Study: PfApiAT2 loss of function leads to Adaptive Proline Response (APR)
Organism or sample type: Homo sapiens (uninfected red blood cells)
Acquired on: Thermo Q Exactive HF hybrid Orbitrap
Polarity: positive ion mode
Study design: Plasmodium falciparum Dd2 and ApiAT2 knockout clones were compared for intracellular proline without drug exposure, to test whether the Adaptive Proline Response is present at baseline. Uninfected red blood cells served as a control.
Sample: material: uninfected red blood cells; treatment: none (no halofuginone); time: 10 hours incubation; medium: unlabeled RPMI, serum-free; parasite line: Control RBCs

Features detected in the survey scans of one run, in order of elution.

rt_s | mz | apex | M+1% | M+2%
485 | 72.081 | 2.7e5 | - | -
485 | 130.050 | 8.8e5 | - | -
485 | 134.117 | 6.8e5 | - | -
485 | 118.086 | 6.6e5 | - | -
485 | 177.024 | 4.8e5 | - | -
485 | 116.034 | 3.7e5 | - | -
485 | 171.016 | 2.4e5 | - | -
486 | 208.972 | 2.6e6 | - | -
486 | 106.086 | 9.9e5 | 8 | -
486 | 84.911 | 6.0e5 | - | -
487 | 146.081 | 1.7e6 | - | -
487 | 75.100 | 1.2e6 | - | -
487 | 123.081 | 3.4e5 | - | -
487 | 72.081 | 2.7e5 | - | -
487 | 205.998 | 6.8e5 | 11 | 15
487 | 131.089 | 1.1e6 | 8 | -
487 | 90.055 | 1.0e6 | - | -
487 | 174.050 | 4.4e5 | - | -
488 | 190.024 | 7.1e5 | - | -
488 | 122.925 | 1.3e6 | - | -
488 | 124.087 | 1.3e6 | - | -
488 | 84.081 | 5.9e5 | - | -
488 | 254.136 | 4.6e5 | - | -
488 | 72.081 | 3.4e5 | - | -
488 | 211.036 | 2.5e5 | - | -
488 | 262.139 | 2.5e5 | - | -
489 | 270.110 | 1.4e6 | - | -
489 | 353.183 | 3.1e5 | - | -
489 | 133.061 | 1.7e6 | - | -
489 | 76.076 | 8.4e5 | - | -
489 | 70.065 | 2.2e5 | - | -
490 | 316.072 | 2.3e6 | - | -
490 | 144.982 | 9.4e5 | - | -
490 | 407.012 | 9.0e5 | - | -
490 | 459.026 | 2.9e5 | - | -
490 | 318.069 | 2.3e5 | - | -
490 | 226.100 | 2.4e5 | - | -
490 | 278.116 | 4.1e5 | - | -
491 | 200.128 | 1.9e6 | - | -
491 | 84.044 | 1.7e6 | 7 | -
